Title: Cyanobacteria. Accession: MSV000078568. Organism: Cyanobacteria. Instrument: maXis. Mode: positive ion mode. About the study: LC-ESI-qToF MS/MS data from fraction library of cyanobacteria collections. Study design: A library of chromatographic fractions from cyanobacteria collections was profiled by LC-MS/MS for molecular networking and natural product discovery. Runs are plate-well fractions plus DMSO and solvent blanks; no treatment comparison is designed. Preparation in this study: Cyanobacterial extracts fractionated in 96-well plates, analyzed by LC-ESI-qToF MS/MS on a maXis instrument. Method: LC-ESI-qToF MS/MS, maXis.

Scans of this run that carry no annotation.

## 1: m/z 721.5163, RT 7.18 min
m/z (Th), norm. int.
129.9326, 4
135.0804, 4
179.1719, 5
204.1090, 4
205.0828, 8
213.1244, 8
215.1139, 4
221.1149, 5
229.1257, 4
233.1119, 6
245.1138, 53
246.1221, 4
261.1364, 6
285.1487, 6
288.8437, 4
303.1593, 4
325.1875, 9
353.2076, 7
354.2186, 6
371.2195, 85
372.2223, 29
373.2261, 7
377.2299, 14
378.2385, 6
395.2115, 5
457.2495, 5
550.8275, 5
721.5062, 100

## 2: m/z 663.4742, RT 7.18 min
m/z (Th), norm. int.
136.9280, 44
137.0561, 31
185.0538, 30
200.9521, 31
239.1837, 38
299.2045, 29
306.2096, 29
312.2433, 32
317.2085, 100
318.2156, 54
330.2455, 30
337.1460, 30
371.2200, 49
377.2232, 64
378.2357, 68
387.1968, 32
421.2136, 30
454.1479, 34
487.2581, 31
495.3908, 35
514.1959, 29
577.2774, 30
598.7631, 33
643.0939, 31
647.2814, 38
659.6276, 30
661.4493, 50
661.5203, 43

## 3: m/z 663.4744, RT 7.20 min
m/z (Th), norm. int.
123.0345, 31
123.1251, 25
136.9326, 28
185.1296, 29
205.0820, 33
226.9488, 45
238.1014, 26
239.9322, 31
254.0852, 39
281.1795, 27
299.1975, 24
317.0730, 26
317.2036, 36
318.0767, 28
329.2060, 100
331.2083, 24
355.1144, 25
355.2212, 48
357.2366, 26
360.2373, 25
371.2139, 25
379.1905, 29
408.2678, 24
493.3486, 24
575.1943, 24
642.4984, 29
651.3420, 33
661.4474, 31

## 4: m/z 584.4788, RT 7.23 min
m/z (Th), norm. int.
131.0831, 27
170.9303, 30
178.1185, 34
185.0917, 36
203.1702, 27
217.9988, 28
235.1302, 54
305.2077, 100
337.1534, 30
341.3140, 33
344.1179, 27
353.2005, 28
353.2341, 27
359.3087, 29
377.1624, 27
412.3755, 27
435.3676, 36
451.8266, 30
495.2736, 34
501.3648, 33
502.3591, 27
514.8596, 30
537.2860, 33
549.3245, 28
557.2973, 28
567.4482, 53
569.4426, 30
578.8182, 31

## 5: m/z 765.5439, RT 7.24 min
m/z (Th), norm. int.
137.0584, 86
143.0407, 82
156.9855, 63
226.9608, 81
276.2354, 63
284.9702, 68
307.2239, 68
311.1576, 81
318.1904, 86
333.2180, 72
359.2445, 98
417.3176, 77
419.1981, 67
421.2422, 82
436.3007, 70
469.0799, 100
515.2751, 91
515.3654, 67
536.2761, 63
542.1641, 75
559.3100, 77
593.7476, 82
602.5190, 89
611.7337, 75
662.3652, 79
701.9616, 75
722.4691, 70
761.5659, 68

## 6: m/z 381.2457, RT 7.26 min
m/z (Th), norm. int.
203.0736, 36
203.0991, 42
207.1210, 48
221.1100, 36
230.0656, 51
230.1531, 38
247.2379, 39
267.0963, 35
269.0874, 38
274.1618, 44
276.0732, 32
293.1485, 42
305.2054, 100
310.8380, 33
316.7362, 35
320.9369, 34
325.9445, 43
326.0882, 34
329.0528, 38
329.2659, 37
331.2588, 36
334.9312, 33
351.8550, 36
357.2023, 40
361.2464, 45
362.7195, 41
364.2601, 38
379.1012, 38

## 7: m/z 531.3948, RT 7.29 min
m/z (Th), norm. int.
147.0726, 56
164.1400, 49
176.9914, 48
205.0184, 61
235.1257, 47
244.8059, 51
249.1791, 51
288.9317, 51
317.0625, 51
326.0777, 49
336.2697, 48
351.9935, 46
354.1251, 53
355.2008, 74
401.0733, 45
403.2007, 53
418.2371, 52
419.1901, 52
433.0310, 47
437.2201, 51
491.3792, 51
505.3615, 53
512.4465, 49
516.1115, 58
529.2751, 49
529.3118, 48
529.3713, 46
529.5179, 100

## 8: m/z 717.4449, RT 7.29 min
m/z (Th), norm. int.
164.0703, 5
165.0501, 15
186.9131, 5
198.1071, 6
205.1125, 5
209.1282, 5
221.0717, 6
222.0938, 5
241.1609, 5
242.9197, 5
248.9058, 6
252.1506, 9
285.1432, 8
286.1373, 4
337.1681, 5
353.2030, 7
365.2753, 5
369.2273, 10
371.2170, 100
371.7080, 4
372.2235, 28
373.2314, 5
378.9814, 4
411.9035, 5
450.2206, 6
525.8284, 5
674.2818, 5
699.5699, 6

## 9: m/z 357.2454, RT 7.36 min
m/z (Th), norm. int.
165.0490, 16
175.0164, 15
207.1785, 18
223.9069, 24
244.8811, 22
249.0975, 17
259.2765, 20
275.0394, 23
284.1377, 17
288.9215, 12
289.1314, 20
320.8695, 19
331.2918, 24
340.2849, 14
340.8804, 15
341.2884, 18
355.2265, 53
355.2821, 100

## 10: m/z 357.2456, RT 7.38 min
m/z (Th), norm. int.
95.0458, 13
123.1185, 15
142.1258, 17
165.0519, 15
174.0068, 13
219.0905, 15
220.9362, 15
222.9133, 15
223.0916, 15
244.1373, 13
249.1697, 16
256.2696, 15
259.1964, 15
259.2444, 13
263.8957, 16
265.7808, 13
266.1184, 17
267.2722, 19
277.1758, 15
281.9144, 13
288.9208, 27
309.1073, 13
312.8734, 13
315.1497, 13
319.2636, 15
331.2918, 15
355.2229, 84
355.2812, 100

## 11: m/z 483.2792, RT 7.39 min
m/z (Th), norm. int.
98.9839, 80
133.0850, 92
177.1027, 76
245.0929, 82
270.3167, 84
276.9274, 71
283.1757, 73
325.1656, 90
339.2948, 80
381.1155, 82
410.8556, 90
412.3035, 71
428.8375, 80
435.1999, 76
442.3623, 86
449.2583, 92
465.3936, 100
477.7541, 88
481.3974, 57

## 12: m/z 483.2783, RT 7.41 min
m/z (Th), norm. int.
155.1109, 2
177.1178, 2
187.1091, 2
190.9674, 3
208.1392, 2
217.2032, 3
276.9405, 4
288.9274, 3
311.2629, 2
344.2213, 2
347.2151, 2
371.2142, 2
407.1466, 2
422.8123, 2
427.9681, 2
435.7230, 3
439.3152, 2
441.2075, 3
444.7304, 3
451.2768, 2
462.2863, 3
467.2454, 2
467.9254, 2
471.1642, 2
480.3883, 2
481.3321, 2
481.7470, 2
483.2713, 100

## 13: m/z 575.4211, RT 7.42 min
m/z (Th), norm. int.
163.1470, 72
183.1122, 69
199.0606, 71
263.1254, 46
264.1317, 57
291.0703, 75
301.1458, 60
306.2026, 72
311.2581, 66
313.1126, 65
324.8317, 58
333.2362, 57
339.8301, 58
342.1860, 68
343.2213, 60
374.9470, 95
505.2628, 100
506.2476, 62
514.3358, 62
543.0775, 75
566.6581, 68
572.4434, 57

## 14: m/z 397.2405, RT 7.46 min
m/z (Th), norm. int.
120.0897, 16
149.0560, 38
151.0680, 16
153.0541, 27
154.1234, 17
163.0707, 17
189.0888, 61
190.0903, 24
205.2036, 17
218.0916, 17
230.1244, 23
236.1094, 16
237.1656, 24
269.1532, 25
284.1811, 16
295.1700, 27
309.1771, 19
310.1912, 58
311.1949, 24
327.1989, 35
331.2263, 17
351.1938, 100
365.2482, 18
367.1994, 16
379.2246, 38
380.2253, 19
395.2156, 21
395.6785, 17

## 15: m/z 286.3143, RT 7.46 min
m/z (Th), norm. int.
136.1187, 7
144.9226, 5
155.0836, 5
156.0368, 4
160.1206, 5
171.1046, 5
173.1335, 11
178.9801, 8
185.1482, 5
199.1448, 5
216.2099, 7
220.9355, 6
229.0946, 5
243.1212, 5
247.1348, 5
264.9377, 4
267.1809, 5
271.0270, 5
284.2837, 5
284.3318, 12
286.3101, 100

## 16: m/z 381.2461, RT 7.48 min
m/z (Th), norm. int.
106.8778, 21
121.0667, 20
130.9966, 20
151.0015, 20
177.1397, 19
195.1210, 26
197.9026, 28
199.1562, 19
220.1389, 20
221.1694, 18
241.1671, 21
256.1374, 22
261.1064, 21
267.1974, 19
281.0428, 19
295.2079, 18
313.2088, 19
314.2161, 42
315.2011, 20
316.1559, 20
325.0579, 21
336.2405, 19
339.1979, 28
348.0279, 23
359.6711, 19
360.2602, 19
378.7606, 19
379.2248, 100

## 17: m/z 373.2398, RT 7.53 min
m/z (Th), norm. int.
133.0594, 12
149.1315, 18
177.0948, 13
203.1043, 33
206.1275, 36
207.0981, 100
208.1002, 20
209.1111, 15
235.1430, 22
243.1378, 13
244.1420, 96
245.1185, 15
245.1420, 22
246.1161, 19
246.1590, 35
247.1280, 42
261.1440, 28
263.1559, 16
285.1456, 24
286.1543, 14
287.1616, 49
298.9294, 12
327.1881, 15
328.1982, 15
355.2226, 20
357.2409, 73
358.2470, 20
371.2163, 49

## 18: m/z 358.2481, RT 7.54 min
m/z (Th), norm. int.
91.0546, 38
111.0348, 40
111.1187, 42
150.1053, 36
181.1061, 35
206.0857, 35
217.8492, 44
232.1385, 46
234.1564, 52
235.1323, 39
243.0532, 34
253.0016, 37
255.1334, 33
258.2265, 43
258.2712, 33
266.1412, 36
274.1772, 37
275.1616, 34
301.1807, 35
307.2068, 33
315.1905, 100
332.7135, 37
333.8871, 35
336.9417, 33
338.3717, 34
339.2289, 35
343.2401, 34
356.3159, 35

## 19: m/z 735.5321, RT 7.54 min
m/z (Th), norm. int.
133.1031, 67
190.0830, 70
262.9268, 56
271.1682, 47
287.1652, 51
311.1543, 51
314.8480, 53
322.1722, 56
332.0785, 54
333.2764, 49
353.1596, 57
354.2376, 46
361.2318, 53
373.2304, 100
373.4573, 51
375.2446, 56
375.2723, 49
385.2444, 49
405.2089, 63
410.8541, 57
453.2666, 54
599.2556, 61
637.3133, 48
649.7690, 63
650.1582, 47
712.9521, 57
725.9297, 60
733.4395, 61

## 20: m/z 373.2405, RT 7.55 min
m/z (Th), norm. int.
135.0772, 5
150.0661, 4
153.0529, 4
164.0793, 5
167.0652, 5
177.0878, 4
203.1044, 32
204.1072, 7
205.1181, 5
207.0984, 7
243.1374, 8
244.1432, 100
245.1487, 12
246.1570, 8
247.1308, 21
253.1649, 4
261.1431, 8
273.1417, 11
274.1441, 4
285.1461, 46
286.1482, 7
286.1892, 4
287.1611, 12
327.1876, 5
355.2262, 7
357.2391, 23
358.2416, 4
371.2176, 4

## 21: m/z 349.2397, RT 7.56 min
m/z (Th), norm. int.
117.0642, 4
121.0250, 4
171.1281, 4
178.0972, 5
178.1344, 5
182.1090, 5
189.1647, 4
199.1364, 4
203.1616, 5
220.1421, 100
221.1466, 11
222.1509, 5
231.2143, 7
233.1537, 5
234.1529, 4
235.1266, 6
238.1475, 4
249.1493, 6
252.1326, 9
259.2026, 5
261.1450, 46
262.1485, 8
263.1492, 5
265.2390, 5
277.2148, 12
293.9193, 4
294.1855, 5
331.2239, 8

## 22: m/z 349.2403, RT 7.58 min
m/z (Th), norm. int.
121.0267, 3
135.0791, 9
136.0811, 3
165.0879, 6
175.1100, 4
209.1166, 5
219.1358, 4
220.1426, 94
221.1115, 4
221.1444, 12
222.1252, 3
222.1460, 3
231.1352, 3
233.1509, 4
235.1340, 4
236.1657, 3
237.1418, 3
249.1458, 6
259.2037, 4
260.1372, 5
261.1461, 100
262.1506, 12
263.1598, 5
291.2332, 3
331.2233, 11
332.2311, 9
340.2157, 3
347.2162, 4

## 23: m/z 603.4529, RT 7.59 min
m/z (Th), norm. int.
137.1331, 6
176.9227, 7
209.1312, 6
226.9460, 7
237.2180, 6
240.1575, 7
241.1270, 6
264.2671, 6
270.1270, 7
277.1361, 6
287.3170, 6
321.1834, 9
328.2450, 9
332.2344, 6
345.2451, 6
358.2119, 7
377.8007, 6
398.8922, 6
409.2862, 7
465.2001, 6
504.2348, 6
534.8533, 7
577.2300, 9
584.4649, 7
588.2178, 8
601.3666, 7
601.4318, 8
603.4454, 100

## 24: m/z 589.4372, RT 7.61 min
m/z (Th), norm. int.
156.0320, 100
236.1334, 61
265.1031, 62
265.2036, 64
265.9626, 64
312.2506, 69
327.2937, 72
331.2230, 57
334.2290, 59
354.9272, 89
408.8434, 75
418.8684, 72
434.2082, 87
442.0820, 70
477.8455, 74
479.1385, 87
480.8260, 75
485.2615, 61
495.2340, 64
512.8928, 64
585.7526, 44
587.3795, 49

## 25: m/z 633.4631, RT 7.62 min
m/z (Th), norm. int.
90.9786, 9
121.0711, 10
158.9593, 11
181.9830, 10
209.1110, 9
226.9460, 10
240.0496, 10
288.9250, 10
305.1346, 8
305.2075, 31
307.2258, 17
308.2366, 9
319.2226, 19
320.2255, 9
321.1941, 8
323.2555, 9
349.2307, 14
362.9209, 9
365.1842, 8
395.3424, 9
430.9065, 15
445.3605, 9
554.5056, 11
566.9617, 9
585.2769, 9
591.3774, 9
605.2486, 9
633.4553, 100

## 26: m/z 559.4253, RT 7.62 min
m/z (Th), norm. int.
119.0104, 8
162.1368, 7
207.0354, 6
221.1140, 6
235.1308, 20
236.1399, 4
237.0984, 6
245.1116, 5
246.0785, 7
259.1131, 6
263.1204, 6
265.1161, 6
271.8470, 5
288.9220, 7
313.2925, 5
384.2927, 5
387.2480, 5
398.7769, 6
419.2840, 5
424.9035, 5
483.2249, 6
513.2038, 5
530.0815, 7
538.7545, 6
539.4568, 5
556.2692, 6
557.3895, 4
559.4180, 100

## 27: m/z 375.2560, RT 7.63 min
m/z (Th), norm. int.
91.0564, 41
121.0273, 37
123.0390, 32
150.0637, 34
176.0421, 37
176.0791, 37
181.1060, 49
203.1040, 54
207.0988, 31
244.1441, 99
245.1488, 41
246.1521, 34
261.1450, 31
285.1442, 64
287.1617, 50
288.1744, 41
295.2278, 33
303.1456, 53
305.2033, 35
311.7021, 42
331.2266, 37
331.8969, 39
353.9865, 33
356.2181, 36
357.2392, 100
358.2362, 37
358.2645, 48
373.2361, 79

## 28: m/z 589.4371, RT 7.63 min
m/z (Th), norm. int.
153.0727, 51
157.1003, 65
163.0758, 58
183.1231, 69
235.1288, 53
250.1792, 50
263.1334, 47
267.2657, 56
287.1786, 53
309.1562, 63
313.2716, 59
319.2315, 67
349.2245, 64
358.2720, 56
371.3562, 68
372.1812, 49
382.2352, 53
400.7903, 63
413.3144, 53
446.2344, 74
477.1494, 53
487.7636, 54
535.1984, 49
543.7550, 51
555.3398, 100
580.8745, 50
584.6749, 50
587.4695, 51

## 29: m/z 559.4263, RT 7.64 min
m/z (Th), norm. int.
158.9969, 56
167.0340, 63
173.1336, 70
221.1173, 66
235.1301, 51
264.1414, 49
269.2280, 62
277.1393, 68
288.9181, 53
295.8505, 51
334.8586, 73
356.9116, 48
357.9105, 59
367.1530, 51
371.1184, 64
393.2516, 82
439.3158, 74
476.3281, 59
492.2663, 63
513.8531, 51
526.3578, 58
539.4382, 55
557.3309, 79
557.4159, 100

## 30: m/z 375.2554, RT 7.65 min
m/z (Th), norm. int.
93.0653, 4
108.0869, 5
125.0250, 4
155.0836, 4
164.0915, 5
173.1309, 4
194.0298, 5
201.0819, 5
203.0985, 9
204.1131, 8
207.0977, 7
220.9380, 5
244.1411, 10
247.1383, 4
261.0709, 5
285.1450, 7
298.3406, 4
314.6677, 5
315.2300, 6
327.0955, 4
329.2552, 5
357.0900, 4
357.2390, 21
358.2908, 4
360.8798, 4
366.2725, 4
373.2346, 18
375.2500, 100

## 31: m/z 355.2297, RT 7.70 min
m/z (Th), norm. int.
103.0505, 18
112.1173, 19
121.1017, 25
129.0765, 29
137.0957, 22
143.0883, 19
145.1037, 21
161.1293, 24
171.1157, 21
179.1133, 26
211.1529, 22
218.9343, 19
220.9378, 26
252.1062, 20
256.1451, 20
265.2002, 20
271.1221, 21
280.1959, 26
288.9204, 38
301.0388, 19
323.1122, 20
331.3007, 32
335.1900, 38
339.2237, 25
340.2338, 24
346.2256, 24
353.0733, 19
353.2105, 100

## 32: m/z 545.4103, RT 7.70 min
m/z (Th), norm. int.
145.0137, 44
235.1342, 49
237.1289, 44
268.9733, 46
273.0952, 67
303.1455, 40
321.2366, 100
328.1546, 42
336.9195, 41
339.8777, 43
350.2330, 51
375.3479, 41
384.2027, 40
395.3026, 39
403.1965, 64
404.2842, 41
404.7886, 46
423.9261, 44
481.4674, 39
485.2393, 47
487.0341, 58
489.1227, 49
498.9967, 50
503.7161, 46
507.4932, 56
507.9865, 47
509.9218, 51
542.3171, 41

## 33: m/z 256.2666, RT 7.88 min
m/z (Th), norm. int.
97.0979, 6
131.9642, 4
191.1793, 4
197.0719, 4
199.1140, 7
215.2249, 5
216.9397, 5
219.1376, 5
225.1205, 5
232.9335, 4
237.1841, 7
237.2147, 5
240.2684, 5
256.2638, 100

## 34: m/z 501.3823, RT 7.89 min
m/z (Th), norm. int.
98.9841, 59
173.0209, 57
223.1004, 59
226.9500, 68
264.8794, 82
277.0929, 84
279.9761, 100
288.9249, 57
295.1012, 57
303.0416, 90
311.2489, 60
315.1127, 63
316.1291, 75
323.2267, 66
327.3224, 60
333.0945, 66
334.2616, 66
336.1528, 81
345.1747, 57
348.2135, 69
379.1518, 60
421.3893, 60
447.2169, 63
474.2389, 60
474.7395, 81
498.7656, 69
499.2058, 65
499.3614, 59

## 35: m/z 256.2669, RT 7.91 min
m/z (Th), norm. int.
111.0788, 3
114.9187, 4
126.9620, 3
130.1256, 2
141.0554, 3
152.1213, 3
158.1248, 3
159.0748, 3
167.1524, 3
187.0085, 2
188.1670, 3
188.9870, 3
189.1645, 3
195.0432, 3
197.1335, 3
209.1226, 3
214.2188, 3
214.9102, 3
215.0236, 4
216.9252, 3
229.1310, 4
231.0632, 3
239.1408, 6
256.2634, 100

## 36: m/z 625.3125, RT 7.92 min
m/z (Th), norm. int.
215.0790, 12
249.1886, 12
251.1624, 12
253.0680, 12
313.1756, 23
339.2875, 12
449.6761, 14
465.2239, 25
470.7931, 13
479.0384, 13
479.2422, 48
480.2451, 18
491.2249, 12
492.2533, 15
493.2561, 16
507.2605, 17
533.2558, 16
534.2567, 13
551.2669, 13
552.2728, 100
553.2752, 61
554.2838, 19
565.2815, 64
566.2811, 49
567.2933, 16
606.4663, 32
607.4695, 16
623.3987, 18

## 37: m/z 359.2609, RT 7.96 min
m/z (Th), norm. int.
121.0991, 15
141.0698, 10
143.0853, 15
153.0727, 10
157.1014, 11
158.9643, 11
171.1140, 22
177.1238, 9
181.0979, 9
187.1104, 9
199.1551, 10
213.1664, 13
214.1644, 9
247.1354, 11
259.1322, 10
271.1714, 12
288.9187, 24
309.2191, 22
313.2078, 24
315.9224, 9
327.2336, 30
331.7157, 10
332.2198, 10
332.4084, 11
341.2434, 19
356.2256, 19
357.2353, 43
359.2565, 100

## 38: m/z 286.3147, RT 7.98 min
m/z (Th), norm. int.
95.0884, 3
111.1144, 2
112.9598, 2
113.9669, 2
114.0497, 2
129.0675, 2
134.9810, 2
156.0369, 2
176.1187, 2
211.1420, 2
213.1161, 3
220.8794, 2
220.9366, 3
226.1251, 3
227.0238, 2
230.9300, 2
235.2020, 2
240.9230, 4
282.1884, 2
284.2925, 12
286.3105, 100

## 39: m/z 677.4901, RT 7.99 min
m/z (Th), norm. int.
120.0788, 58
124.0411, 68
149.0633, 66
194.9986, 65
213.1568, 68
226.9519, 58
249.1382, 58
257.1720, 66
262.1752, 58
272.0537, 62
273.9775, 88
337.1059, 57
343.2251, 62
347.2115, 65
362.9169, 62
371.1836, 60
398.2904, 55
465.2343, 65
468.2807, 65
513.3298, 58
530.4663, 62
536.4674, 57
550.3824, 66
556.7807, 58
576.4128, 100
607.4292, 62
622.4229, 62
658.3909, 68

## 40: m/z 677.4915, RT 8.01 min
m/z (Th), norm. int.
135.0019, 11
136.0561, 8
138.0226, 20
268.9666, 10
327.1390, 9
330.1988, 9
350.7923, 14
352.2466, 9
367.1914, 10
367.2334, 10
371.2567, 8
398.2915, 8
398.8485, 8
399.2501, 9
416.2778, 10
431.4341, 8
461.3704, 9
466.1494, 10
491.2471, 9
598.4520, 10
604.8375, 9
610.4207, 10
626.7707, 9
630.7582, 10
644.4429, 9
675.2180, 9
675.4003, 15
677.4816, 100

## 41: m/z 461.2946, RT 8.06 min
m/z (Th), norm. int.
135.1130, 59
155.0095, 52
166.0838, 88
174.1041, 51
181.1116, 67
182.1577, 49
183.1125, 43
243.2024, 43
249.1500, 32
250.2267, 49
290.9180, 59
304.8638, 68
305.1279, 49
307.0570, 42
311.1897, 39
323.2630, 50
324.8825, 39
333.2476, 47
351.2540, 100
352.2544, 68
378.1222, 40
397.1970, 39
444.3451, 41
458.2169, 49
458.3012, 41
459.3173, 68

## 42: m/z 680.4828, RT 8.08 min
m/z (Th), norm. int.
149.0947, 4
208.1414, 2
210.1458, 2
222.1214, 2
223.1306, 2
247.9683, 2
249.1461, 36
250.1517, 4
270.9824, 2
286.1950, 2
331.2379, 2
333.2393, 2
349.2247, 3
351.2499, 100
352.2530, 22
353.2624, 14
354.2722, 4
355.2246, 3
396.2735, 2
462.8555, 2
509.3506, 2
606.4423, 2
634.4265, 5
635.4236, 3
656.9021, 2
662.3409, 2
667.4371, 2
678.5072, 3

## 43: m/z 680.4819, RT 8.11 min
m/z (Th), norm. int.
151.0750, 4
156.0321, 4
173.8652, 5
177.1250, 18
178.1320, 5
195.1406, 8
209.1112, 4
249.1445, 26
263.1657, 5
264.9705, 5
266.9634, 6
275.2740, 4
342.1091, 5
348.7452, 6
351.2495, 100
352.2510, 29
353.2669, 21
355.2313, 6
365.2643, 7
367.2220, 5
395.3506, 4
541.7571, 5
619.3884, 5
634.4265, 6
677.3160, 6
677.4791, 6
678.3294, 6
678.4503, 6

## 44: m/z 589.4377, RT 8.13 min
m/z (Th), norm. int.
117.0707, 16
143.0170, 17
224.9176, 15
243.1276, 15
243.9880, 17
263.1239, 100
277.1328, 14
283.2708, 20
289.7172, 17
333.2324, 26
337.2788, 26
351.2457, 40
362.8829, 15
399.3255, 21
411.3572, 16
426.3352, 15
431.3057, 17
433.1719, 17
455.4215, 17
522.2155, 16
536.1243, 15
559.1644, 14
572.4056, 14
575.4921, 26
577.2299, 14
586.4764, 17
587.3135, 23
587.4030, 18

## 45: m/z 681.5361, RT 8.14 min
m/z (Th), norm. int.
138.0272, 4
177.1248, 16
178.1300, 4
180.1110, 7
191.0335, 5
199.1674, 4
208.1508, 4
235.1275, 5
249.1454, 7
257.1465, 4
279.0977, 5
333.2416, 10
337.1864, 5
350.2370, 5
351.2061, 4
351.2501, 100
352.2552, 35
353.2604, 7
355.2205, 16
357.2423, 8
365.9947, 5
373.2265, 4
395.3740, 5
399.2885, 5
541.3121, 4
599.2895, 5
617.4576, 4
681.5324, 8

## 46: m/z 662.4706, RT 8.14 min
m/z (Th), norm. int.
175.0770, 4
177.1233, 4
197.2145, 5
304.1445, 4
308.8659, 4
311.2946, 4
331.2238, 14
332.2293, 5
332.2670, 4
333.2398, 100
334.2431, 30
335.2495, 13
340.2854, 4
349.2320, 3
351.2524, 6
355.2252, 5
379.2140, 3
404.2701, 3
435.3537, 7
495.2472, 4
499.3216, 4
509.2346, 3
564.7695, 4
581.4935, 4
589.2318, 5
616.4194, 4
643.3517, 6
662.4746, 10

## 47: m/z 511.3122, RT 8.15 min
m/z (Th), norm. int.
106.0686, 7
133.9908, 9
215.1110, 8
268.1644, 7
273.2762, 10
279.1940, 7
285.6964, 7
384.2534, 7
384.7061, 7
389.4206, 7
394.2033, 7
395.1918, 10
395.2274, 7
408.2538, 7
416.1922, 7
444.2353, 8
445.7888, 8
450.2163, 9
452.8892, 9
463.8186, 7
492.3104, 7
508.3346, 9
508.5838, 15
509.0009, 7
509.2862, 7
509.3468, 10
509.5815, 9
511.3048, 100

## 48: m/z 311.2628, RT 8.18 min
m/z (Th), norm. int.
95.0846, 15
109.0998, 9
145.0977, 6
151.1546, 6
153.0876, 8
153.1048, 5
159.1150, 7
165.1311, 8
167.1115, 7
170.0105, 5
177.1637, 5
183.1501, 7
189.1101, 5
209.1456, 7
210.1543, 5
233.2361, 5
243.0843, 5
251.2394, 12
252.2376, 5
261.2191, 10
272.0998, 5
277.2148, 12
279.2328, 100
280.1728, 5
280.2371, 27
281.2364, 5
293.2546, 5
309.1289, 9

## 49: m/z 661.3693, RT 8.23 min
m/z (Th), norm. int.
163.1445, 7
187.1336, 7
189.0443, 8
237.1136, 7
255.1524, 6
263.1267, 7
269.1921, 7
329.2264, 7
333.2376, 100
334.2451, 14
335.2474, 8
335.9193, 8
349.2357, 6
351.2498, 8
403.2693, 9
405.2614, 6
409.3626, 6
435.3444, 10
469.3387, 6
472.3359, 6
479.8885, 6
509.5005, 6
510.5244, 6
552.2907, 6
587.4551, 6
617.2943, 7
629.6736, 8
658.9941, 6

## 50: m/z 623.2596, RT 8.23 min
m/z (Th), norm. int.
158.9643, 12
221.1161, 12
226.9549, 11
231.0207, 10
302.8338, 13
333.2442, 11
334.2517, 10
336.2616, 10
379.1926, 10
380.2029, 12
464.2131, 12
477.2233, 18
478.2305, 17
491.2037, 24
492.2180, 15
501.2309, 13
518.2366, 11
520.2342, 10
535.2694, 10
536.2444, 17
537.2530, 16
552.2742, 13
604.4505, 14
606.4519, 16
608.4436, 11
621.2157, 10
621.4091, 28
623.2545, 100

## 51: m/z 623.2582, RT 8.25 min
m/z (Th), norm. int.
189.1239, 3
226.9434, 8
237.2182, 3
271.2307, 3
421.2020, 3
421.2592, 3
429.2131, 3
465.2735, 3
478.2316, 4
479.2403, 4
491.2036, 13
492.2405, 8
519.2323, 5
520.2531, 4
524.2328, 4
536.2411, 9
537.2483, 8
538.2408, 5
551.2616, 6
552.2775, 3
563.2389, 5
579.2723, 4
597.3137, 3
606.4587, 5
619.9385, 3
621.2355, 13
621.4111, 6
623.2499, 100
